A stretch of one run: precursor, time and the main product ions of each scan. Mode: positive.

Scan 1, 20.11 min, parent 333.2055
316.8972 10
316.0687 100
310.8980 5
306.2950 14
302.6859 6
298.9566 3
298.3278 16
288.1377 5
280.0812 3
274.2970 13
256.1211 100
255.0216 12
253.1579 4
242.2491 5
238.7913 2
232.0409 6
214.1271 12
201.1627 3
198.2546 12
197.2249 5
190.0760 5
186.1104 4
179.7785 2
157.9528 7
150.0061 36
149.0418 69
145.0523 7
135.0742 3

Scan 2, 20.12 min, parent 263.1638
249.2370 16
247.1533 13
246.2105 100
228.2027 24
222.8177 6
222.0224 11
219.1594 9
218.0699 11
210.0467 14
205.2128 5
203.9902 6
200.1887 35
198.1482 6
196.0598 4
166.1697 7
162.1038 7
136.0050 22
134.0583 5
129.9778 6
128.9609 24
119.8674 6
119.1234 22
116.9637 5
111.8671 4
111.0193 6
102.1332 6
91.0543 5
82.9295 7

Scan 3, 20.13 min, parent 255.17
237.1209 62
227.1025 9
222.0916 7
213.0924 88
212.0834 22
211.1005 70
209.0572 8
199.1343 21
197.1420 100
195.1201 31
185.1430 16
183.0903 9
181.1224 8
173.0845 8
171.0139 32
169.0598 14
159.0430 6
157.0017 12
154.9702 9
149.1221 12
145.0070 7
143.1740 7
134.9971 11
133.0602 13
121.0813 6
118.9994 11
109.0019 6
87.9416 39

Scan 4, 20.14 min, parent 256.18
256.1805 17
238.2377 42
237.1054 20
228.1162 19
223.1091 16
214.9728 12
214.1198 80
213.1945 69
212.0746 89
211.1605 30
210.0403 8
209.1172 8
200.0027 13
198.0388 100
197.0590 35
196.1386 23
195.2319 9
186.1714 15
182.0580 8
181.0213 9
172.1273 21
171.0629 17
157.1285 8
150.0173 8
135.0805 10
133.1431 16
130.0261 8
87.9459 16

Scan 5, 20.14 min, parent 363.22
348.1575 4
345.0493 100
331.3113 21
327.1996 48
325.0359 3
321.1281 6
317.2920 12
313.1189 29
303.3083 3
295.3350 18
294.7790 4
277.1000 4
267.1414 12
265.0759 4
261.1479 4
247.1416 6
240.9036 3
235.2336 3
227.1004 5
221.1664 4
216.9283 4
205.2168 4
199.0789 3
187.0199 5
186.1345 3
173.0471 2
169.0712 3
145.0893 3

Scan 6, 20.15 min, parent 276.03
259.2180 53
258.0479 20
257.1342 100
246.2703 7
244.1148 8
239.0305 11
234.9865 61
233.2312 15
232.1660 8
231.1752 15
225.0526 17
220.1518 11
219.2576 20
217.0101 32
216.0888 22
204.0746 8
203.0458 13
196.9955 7
191.0158 15
173.1899 42
172.1512 14
167.9290 9
163.1965 7
149.1710 10
147.0059 7
134.8931 18
129.1391 11
107.0634 10

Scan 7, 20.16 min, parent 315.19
297.1200 100
280.1962 5
279.1676 33
274.8526 4
273.9182 6
273.0573 12
269.2433 19
261.0511 12
259.1020 5
255.0871 17
249.2800 11
241.0958 12
235.2384 4
233.1655 4
211.0522 10
205.2547 4
201.1459 9
199.0314 7
195.1902 7
192.8354 4
185.0890 14
180.9296 4
171.1867 8
167.0723 7
149.1276 14
131.0275 6
127.0620 4
119.0677 4

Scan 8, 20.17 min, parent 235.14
220.0870 3
217.9768 4
217.0496 100
211.8366 2
210.9203 2
207.1086 7
205.9490 1
204.7864 1
199.1573 2
193.8217 24
192.9172 8
189.9459 2
179.0695 82
175.0396 11
173.0761 2
161.1279 3
153.0639 1
150.9000 2
129.1477 3
122.8799 2

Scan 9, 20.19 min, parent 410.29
410.2870 9
393.1558 6
392.3010 63
377.9676 10
375.1739 40
365.0593 12
361.0027 8
357.2921 20
356.2459 7
353.1452 7
343.1867 72
339.2563 20
333.3141 11
325.3193 100
309.1385 10
307.2361 13
303.2369 18
263.2185 7
240.9872 7
233.1566 24
229.2377 6
224.9202 7
206.9107 10
201.1974 14
196.9988 14
195.1715 6
186.8937 11
173.1093 12

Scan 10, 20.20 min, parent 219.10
203.9939 14
203.0645 100
201.9517 10
201.1079 28
194.1428 10
185.1787 3
177.9892 29
177.1705 18
176.1474 7
173.1688 33
168.8701 3
163.0465 11
161.1857 5
160.0282 3
159.0762 11
157.0843 10
149.1411 5
145.1677 13
143.0727 7
135.1687 14
131.1473 11
129.1137 4
124.8282 4
119.0064 4
113.0498 7
109.1083 4
105.0631 13
80.9986 4

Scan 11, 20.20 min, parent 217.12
199.0529 86
189.0662 27
184.9465 15
175.9888 12
174.9437 42
173.0704 25
171.0475 100
161.1093 13
159.0868 8
157.1144 38
156.1415 6
155.1148 5
150.9623 5
145.1086 11
142.9917 12
136.9464 8
134.8864 14
132.9121 10
131.0954 26
129.0649 20
127.1266 5
116.9448 37
114.8722 7
110.9790 4
106.9927 5
93.0225 6
80.9249 19
72.9135 5

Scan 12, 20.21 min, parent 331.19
331.1886 6
313.1244 100
303.2881 7
299.3320 9
295.2296 15
289.9071 9
289.0277 7
277.0321 8
273.0884 4
271.2209 19
267.1647 3
254.9161 11
252.8766 11
249.1273 7
248.0748 3
245.1717 5
222.0080 4
216.9405 3
215.1275 5
203.1544 6
187.0195 14
185.1065 7
182.8959 4
176.9822 4
175.1328 3
167.0451 4
161.1152 3
143.1333 4

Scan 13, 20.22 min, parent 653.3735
635.8347 10
634.9438 100
616.7695 10
615.0920 16
606.8090 23
594.9456 6
581.0472 3
571.2500 2
526.9003 14
496.9883 7
491.2858 15
483.2578 9
473.4167 1
465.1939 3
463.5091 8
415.1934 7
413.1542 6
330.7662 12
305.0562 3
191.1291 13

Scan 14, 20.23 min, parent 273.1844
257.9699 6
257.1520 100
239.2285 31
234.2637 4
230.1018 5
229.0035 4
221.0303 4
219.1157 5
217.0535 9
215.1953 18
201.0110 6
198.9854 15
197.0526 9
191.0406 6
186.9614 7
185.0971 4
183.2069 12
181.0997 5
175.1908 11
173.1501 21
163.1301 5
159.1956 6
147.0122 4
137.1668 8
135.0712 9
122.9930 6
119.0900 10
109.0551 8

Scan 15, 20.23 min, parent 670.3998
653.2621 8
652.5235 23
635.2172 9
628.6202 2
623.9990 4
612.6198 4
611.9626 2
523.8278 6
523.2015 4
510.7281 7
508.3081 11
490.9359 16
490.3009 24
467.2971 2
415.0320 2
388.2358 7
329.1450 100
311.3301 16
285.2500 1
259.2408 10
237.2489 16

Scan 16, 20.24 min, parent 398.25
388.9859 19
381.4517 9
380.8695 45
380.1898 100
368.2832 14
363.1308 84
356.9147 15
352.6782 28
345.1524 97
331.3919 19
327.2608 55
313.2310 61
309.2421 10
305.8368 9
295.1302 63
285.2233 31
283.0333 12
277.1207 10
265.1780 17
249.0589 23
246.9986 41
226.2572 20
210.9276 10
199.2039 23
170.9445 9
161.1426 19
143.1096 8
141.0496 13

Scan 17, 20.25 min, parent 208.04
199.1468 18
196.0327 5
192.2153 4
191.0378 5
190.0405 69
188.8726 5
186.9655 18
184.9209 8
180.1667 1
167.0225 100
166.1513 11
165.0525 3
149.0322 31
148.0862 12
138.1170 3
134.0487 11
125.9928 3
124.1254 5
112.9498 12
100.0433 3
73.9646 3
69.9645 3

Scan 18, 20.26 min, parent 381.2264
363.0562 100
353.3827 3
349.1229 32
345.6960 3
345.1168 57
335.2006 7
331.2191 35
327.2452 13
317.2496 4
313.0196 22
303.2941 6
295.0576 10
293.0928 8
285.2307 8
277.1607 8
273.1497 3
265.0648 5
251.1639 4
247.1595 4
215.1932 3
211.1509 2
200.8453 5
197.1781 3
194.8624 3
179.1401 6
177.1197 3
159.0812 3
135.0084 3

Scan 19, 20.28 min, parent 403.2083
386.0374 1
385.1501 100
382.7711 1
375.2392 5
367.2229 6
357.2488 35
353.3060 1
343.1842 2
338.9954 1
336.8071 1
334.2190 5
329.1106 1
318.2999 1
317.2356 5
298.0814 1
293.1454 1
285.2181 1
283.3411 2
277.0837 2
255.1548 1
227.1979 3
211.0576 1
207.0512 2
183.0388 5
181.0989 4
152.9565 13

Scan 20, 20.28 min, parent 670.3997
654.1758 9
653.6345 12
652.8032 15
636.3530 66
628.6904 13
627.5582 10
626.0490 4
623.6257 5
617.9317 21
608.6508 15
589.2245 15
586.2216 23
580.6956 5
537.8161 15
532.8648 6
526.7957 4
496.4111 12
491.9516 22
490.9867 27
474.4121 71
455.0305 27
401.1889 16
386.8571 5
330.1296 30
329.2339 100
256.0072 10
213.2354 9
191.1341 4

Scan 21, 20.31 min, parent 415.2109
397.2074 11
379.4625 1
378.8961 1
362.2452 2
346.7041 1
295.0278 39
279.0145 10
276.9836 16
271.1009 1
259.2888 3
251.1068 6
247.1065 5
216.7453 2
199.0103 2
151.0904 3
144.8973 3
133.0455 21
126.9159 7
119.0262 100

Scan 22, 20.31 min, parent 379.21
364.0887 2
362.1413 4
361.0376 100
351.3091 2
347.1555 27
343.1111 34
333.1889 5
329.1416 44
325.1994 3
323.0695 2
318.9481 2
315.2710 6
311.1700 11
301.2017 3
293.1226 5
289.8285 3
289.0778 2
283.0916 3
269.8098 3
265.2852 5
249.2053 2
231.2305 6
219.1262 10
217.1577 9
201.2039 2
171.1515 2
160.9562 3
129.0014 3

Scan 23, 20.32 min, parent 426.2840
417.1715 5
409.1119 9
408.2701 11
381.0280 10
380.4684 8
363.1119 74
345.1778 100
331.1807 47
327.2965 49
317.3888 12
313.1321 67
309.3621 5
299.2304 7
295.1617 43
277.0360 19
269.1214 5
267.3100 23
249.1760 17
243.1129 6
233.2652 10
231.1632 5
215.1179 15
205.1631 8
201.2164 5
195.0847 11
187.1800 14
157.0269 5
137.0132 5

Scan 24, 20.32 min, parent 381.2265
364.0879 85
350.1820 71
346.1752 100
337.3741 6
332.2151 18
331.3153 3
328.1867 12
318.2041 5
314.2071 30
312.0849 3
304.9772 5
304.1243 3
296.2190 18
295.1906 8
285.2512 7
278.1707 11
266.1143 6
265.1153 4
255.0755 4
247.9480 4
241.9292 3
233.9749 4
206.1540 7
196.0889 5
187.9909 5
183.0618 3
145.9742 3
122.0056 4

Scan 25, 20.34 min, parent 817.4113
740.7345 1
517.4509 1
437.2178 100
403.3809 8
357.2596 1

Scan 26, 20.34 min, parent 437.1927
425.1197 2
419.0058 9
408.0691 3
407.2436 13
405.1542 1
401.0303 2
399.1131 1
391.9418 7
390.9667 9
377.2607 1
370.7681 1
362.1949 2
349.1803 3
343.3856 1
339.3664 1
331.1602 1
304.1494 8
303.0940 100
279.2051 1
273.1334 2
271.1634 1
243.1937 3
239.2335 2
235.1241 2
205.0349 1
169.0455 2
159.1186 1
149.0703 2

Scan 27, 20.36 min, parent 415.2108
398.2181 3
397.0443 2
309.3263 1
296.0244 19
295.0323 32
280.1768 2
279.1100 4
278.0310 8
277.1240 10
260.0502 2
258.9485 2
252.2368 3
248.0234 2
247.0737 7
216.9693 2
171.1912 1
151.0098 3
145.8682 1
144.8977 4
134.0295 4
132.9885 19
127.9067 2
126.9452 9
119.9902 30
118.9700 100
118.0671 1

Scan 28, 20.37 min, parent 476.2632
458.6586 3
457.9802 51
457.2621 8
441.1929 4
439.3314 2
435.0849 1
431.9482 100
429.3112 3
418.4928 2
415.0444 49
412.7736 2
411.1261 3
363.9218 2
333.1001 5
283.0606 2
276.3011 2
236.9898 3
236.0327 1
226.9808 2
165.0983 2

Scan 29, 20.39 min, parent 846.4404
829.3901 100
815.1973 21
810.3740 30
779.1255 40
715.2832 33
653.0521 64
622.0762 40
437.3333 5

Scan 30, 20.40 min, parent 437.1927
420.0653 7
419.2226 2
409.2584 3
408.4260 2
407.2416 7
405.1836 1
402.9139 2
396.9257 2
392.2991 3
390.9261 2
378.3131 2
377.0527 5
363.4039 2
359.2160 1
350.3974 1
345.2891 2
340.3283 1
305.0145 7
304.1246 24
303.0700 100
272.9898 1
259.2921 1
243.1710 4
227.1764 3
169.1096 1
157.1029 1
156.0693 2
136.9068 1

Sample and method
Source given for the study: sea water
Mass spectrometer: TSQ Vantage (Thermo Scientific)
Method: reverse phase LC, TSQ Vantage SRM, ESI
Material: surface seawater
Setting: coastal bay, surface water
Study: MetaboLights MTBLS293 - GNPS Metabolites from surface seawater collected in Narragansett Bay
